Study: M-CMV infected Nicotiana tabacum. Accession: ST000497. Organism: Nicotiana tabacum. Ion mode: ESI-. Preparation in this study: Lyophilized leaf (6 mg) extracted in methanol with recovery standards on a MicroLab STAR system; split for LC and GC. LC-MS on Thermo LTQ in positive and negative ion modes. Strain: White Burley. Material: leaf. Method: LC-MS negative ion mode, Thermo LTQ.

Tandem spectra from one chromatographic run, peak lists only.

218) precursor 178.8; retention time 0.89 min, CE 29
moz: [88.9, 118.9, 130.9, 134.7, 142.8, 160.7]
rel: [0.06, 0.06, 0.03, 1.00, 0.10, 0.21]

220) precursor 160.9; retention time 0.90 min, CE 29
moz: [116.8]
rel: [1.00]

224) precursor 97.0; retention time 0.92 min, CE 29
moz: [52.7, 96.7]
rel: [0.02, 1.00]

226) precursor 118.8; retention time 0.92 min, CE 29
moz: [57.8, 58.8, 59.8, 70.8, 73.7, 74.6, 87.0, 88.6, 89.8, 100.8, 104.1, 105.8, 118.8]
rel: [0.04, 0.06, 0.01, 0.03, 0.08, 0.27, 0.03, 0.05, 0.05, 0.26, 0.07, 0.01, 1.00]

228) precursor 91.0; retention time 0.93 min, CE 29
moz: [88.8, 90.9]
rel: [0.01, 1.00]

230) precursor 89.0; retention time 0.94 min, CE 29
moz: [58.9, 70.9, 88.8]
rel: [0.01, 0.01, 1.00]

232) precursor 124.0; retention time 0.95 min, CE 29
moz: [61.8, 79.6, 104.1, 104.9, 124.0]
rel: [1.00, 0.82, 0.03, 0.03, 0.14]

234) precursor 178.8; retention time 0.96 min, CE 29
moz: [88.7, 119.0, 134.7, 143.0, 160.9]
rel: [0.03, 0.04, 1.00, 0.09, 0.20]

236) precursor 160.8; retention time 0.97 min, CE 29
moz: [100.9, 116.7, 131.0, 133.0]
rel: [0.02, 1.00, 0.02, 0.02]

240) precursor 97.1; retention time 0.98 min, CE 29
moz: [52.8, 96.7]
rel: [0.03, 1.00]

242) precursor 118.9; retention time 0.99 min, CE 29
moz: [57.5, 58.5, 60.7, 70.8, 73.9, 74.8, 88.8, 89.8, 100.8, 118.9]
rel: [0.04, 0.04, 0.02, 0.02, 0.16, 0.62, 0.01, 0.07, 0.24, 1.00]

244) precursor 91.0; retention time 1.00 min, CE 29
moz: [72.0, 89.0, 90.8]
rel: [0.01, 0.02, 1.00]

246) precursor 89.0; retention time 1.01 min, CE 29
moz: [87.9, 88.8]
rel: [0.13, 1.00]

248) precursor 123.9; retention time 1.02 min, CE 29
moz: [61.7, 79.6, 104.9, 123.8]
rel: [1.00, 0.85, 0.04, 0.16]

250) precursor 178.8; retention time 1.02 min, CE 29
moz: [88.9, 118.9, 134.7, 143.0, 160.9, 178.7]
rel: [0.06, 0.05, 1.00, 0.10, 0.20, 0.03]

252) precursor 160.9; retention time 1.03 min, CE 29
moz: [88.8, 116.7, 130.8, 132.8, 142.9, 160.9]
rel: [0.02, 1.00, 0.03, 0.05, 0.03, 0.03]

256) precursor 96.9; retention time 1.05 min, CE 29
moz: [52.8, 96.8]
rel: [0.03, 1.00]

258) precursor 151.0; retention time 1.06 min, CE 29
moz: [100.0, 150.9]
rel: [0.03, 1.00]

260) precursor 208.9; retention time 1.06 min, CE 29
moz: [190.9, 208.8]
rel: [1.00, 0.92]

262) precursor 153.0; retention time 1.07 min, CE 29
moz: [50.7, 51.7, 99.8, 100.9, 101.9, 108.9, 133.0, 133.9, 135.0, 152.9]
rel: [0.16, 0.26, 0.06, 0.06, 0.01, 0.01, 0.01, 0.01, 0.01, 1.00]

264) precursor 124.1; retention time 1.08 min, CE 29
moz: [61.7, 78.4, 79.6, 104.1, 104.8, 123.9]
rel: [1.00, 0.02, 0.69, 0.02, 0.04, 0.11]

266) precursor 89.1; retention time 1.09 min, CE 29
moz: [88.0, 88.8]
rel: [0.14, 1.00]

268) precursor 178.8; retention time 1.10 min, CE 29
moz: [88.8, 117.0, 118.8, 134.8, 143.0, 160.9]
rel: [0.06, 0.02, 0.05, 1.00, 0.08, 0.25]

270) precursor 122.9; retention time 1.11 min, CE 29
moz: [61.7, 77.8, 93.9, 103.7, 104.9, 107.9, 122.9]
rel: [0.03, 0.09, 0.05, 0.06, 0.10, 0.03, 1.00]

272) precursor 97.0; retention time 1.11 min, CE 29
moz: [52.7, 96.7]
rel: [0.03, 1.00]

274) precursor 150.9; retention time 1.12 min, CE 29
moz: [93.0, 98.7, 99.8, 100.7, 106.8, 117.9, 119.0, 121.9, 123.0, 130.9, 131.8, 132.9, 135.9, 150.9]
rel: [0.01, 0.02, 0.20, 0.01, 0.01, 0.01, 0.01, 0.09, 0.02, 0.05, 0.05, 0.09, 0.01, 1.00]

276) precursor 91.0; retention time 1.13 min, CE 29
moz: [89.0, 90.7]
rel: [0.02, 1.00]

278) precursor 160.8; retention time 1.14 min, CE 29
moz: [72.8, 88.9, 100.8, 116.8, 130.9, 132.7, 143.0, 161.0]
rel: [0.02, 0.02, 0.04, 1.00, 0.04, 0.04, 0.02, 0.06]

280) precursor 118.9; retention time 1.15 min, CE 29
moz: [57.6, 58.5, 73.8, 74.7, 76.8, 85.9, 90.0, 90.9, 100.8, 101.9, 118.8]
rel: [0.02, 0.05, 0.09, 0.32, 0.04, 0.05, 0.03, 0.02, 0.32, 0.02, 1.00]

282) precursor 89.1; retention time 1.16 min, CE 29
moz: [59.0, 88.8]
rel: [0.01, 1.00]

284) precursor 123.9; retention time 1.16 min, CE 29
moz: [61.7, 79.6, 104.9, 123.8]
rel: [1.00, 0.74, 0.06, 0.14]

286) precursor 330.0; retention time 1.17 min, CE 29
moz: [156.8, 158.9, 168.0, 198.0, 226.0, 242.1, 270.1, 271.1, 286.1]
rel: [0.04, 0.04, 0.02, 0.04, 0.10, 0.04, 1.00, 0.12, 0.02]

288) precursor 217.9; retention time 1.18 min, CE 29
moz: [120.7]
rel: [1.00]

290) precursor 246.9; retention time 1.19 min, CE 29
moz: [161.0, 202.9, 228.0]
rel: [0.31, 1.00, 0.03]

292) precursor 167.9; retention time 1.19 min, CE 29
moz: [123.9, 147.8]
rel: [1.00, 0.68]

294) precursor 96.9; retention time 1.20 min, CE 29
moz: [52.7, 96.6]
rel: [0.02, 1.00]

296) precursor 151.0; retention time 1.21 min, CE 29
moz: [99.8, 106.9, 121.9, 132.8, 133.9, 135.9, 150.9]
rel: [0.08, 0.04, 0.06, 1.00, 0.06, 0.02, 0.55]

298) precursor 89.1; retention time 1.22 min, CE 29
moz: [86.1, 88.7]
rel: [0.01, 1.00]

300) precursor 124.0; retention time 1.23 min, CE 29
moz: [61.6, 79.5, 105.0, 123.9]
rel: [1.00, 0.76, 0.05, 0.14]

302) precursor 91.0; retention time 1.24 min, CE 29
moz: [76.9, 90.7]
rel: [0.01, 1.00]

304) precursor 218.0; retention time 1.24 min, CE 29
moz: [87.8, 120.8]
rel: [0.03, 1.00]

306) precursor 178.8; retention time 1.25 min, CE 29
moz: [86.7, 88.8, 92.9, 100.9, 112.9, 118.8, 130.9, 134.2, 134.9, 136.0, 142.9, 148.8, 149.8, 150.7, 161.1, 162.9, 178.9]
rel: [0.06, 0.09, 0.06, 0.02, 0.02, 0.16, 0.02, 0.09, 1.00, 0.04, 0.14, 0.05, 0.02, 0.02, 0.37, 0.53, 0.03]

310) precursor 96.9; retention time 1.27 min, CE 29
moz: [52.7, 96.7]
rel: [0.02, 1.00]

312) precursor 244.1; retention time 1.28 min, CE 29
moz: [79.8, 80.8, 95.6, 96.7, 109.9, 117.9, 119.0, 161.9, 164.0, 164.9, 181.4, 182.1, 198.0, 199.9, 225.3, 226.0, 227.0]
rel: [0.03, 0.06, 0.36, 0.03, 0.02, 0.63, 0.06, 0.03, 0.54, 0.03, 0.02, 0.04, 0.08, 0.02, 0.09, 1.00, 0.11]

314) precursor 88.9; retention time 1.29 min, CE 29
moz: [58.9, 70.9, 88.8]
rel: [0.01, 0.01, 1.00]

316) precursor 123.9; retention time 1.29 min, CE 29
moz: [61.6, 79.5, 104.0, 104.8, 124.0]
rel: [1.00, 0.73, 0.02, 0.05, 0.18]

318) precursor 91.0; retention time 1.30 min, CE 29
moz: [88.9, 90.9]
rel: [0.01, 1.00]

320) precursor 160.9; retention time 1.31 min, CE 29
moz: [88.8, 100.8, 112.8, 116.7, 130.9, 132.9, 142.8, 161.0]
rel: [0.02, 0.05, 0.02, 1.00, 0.07, 0.06, 0.03, 0.06]

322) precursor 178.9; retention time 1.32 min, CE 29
moz: [88.8, 112.9, 118.9, 130.8, 134.6, 135.7, 142.9, 149.0, 158.7, 160.7, 162.8, 166.7, 179.1]
rel: [0.08, 0.03, 0.10, 0.04, 1.00, 0.02, 0.09, 0.03, 0.02, 0.42, 0.04, 0.03, 0.03]

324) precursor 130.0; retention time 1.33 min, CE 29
moz: [110.9, 129.8]
rel: [0.01, 1.00]

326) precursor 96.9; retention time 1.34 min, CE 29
moz: [52.7, 96.7]
rel: [0.02, 1.00]

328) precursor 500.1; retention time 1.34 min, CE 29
moz: [179.1, 207.9, 222.5, 223.1, 224.0, 266.2, 276.1, 294.1, 295.1, 338.1, 339.3, 385.2, 386.0, 483.0]
rel: [0.05, 0.03, 0.08, 1.00, 0.09, 0.04, 0.09, 0.33, 0.05, 0.05, 0.03, 0.19, 0.02, 0.05]

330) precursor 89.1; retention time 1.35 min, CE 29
moz: [74.9, 88.7]
rel: [0.01, 1.00]

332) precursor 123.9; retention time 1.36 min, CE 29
moz: [61.8, 79.6, 104.8, 123.8]
rel: [1.00, 0.81, 0.04, 0.18]

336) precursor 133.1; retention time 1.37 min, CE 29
moz: [132.9]
rel: [1.00]

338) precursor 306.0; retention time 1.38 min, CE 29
moz: [132.9, 137.0, 161.0, 178.1, 189.8, 190.9, 203.1, 243.0, 244.1, 261.1, 262.1, 263.1, 264.2, 280.6, 287.2, 288.1, 289.1, 306.2]
rel: [1.00, 0.06, 0.14, 0.07, 0.38, 0.17, 0.07, 0.06, 0.07, 0.24, 0.12, 0.08, 0.07, 0.44, 0.43, 0.73, 0.22, 0.70]

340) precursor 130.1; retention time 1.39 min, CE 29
moz: [129.0, 129.9]
rel: [0.08, 1.00]

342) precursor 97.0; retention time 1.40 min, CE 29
moz: [52.7, 96.6]
rel: [0.03, 1.00]

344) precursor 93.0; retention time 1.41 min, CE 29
moz: [72.8, 73.9, 92.8]
rel: [0.01, 0.01, 1.00]

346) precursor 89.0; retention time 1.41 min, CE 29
moz: [59.0, 88.7]
rel: [0.01, 1.00]
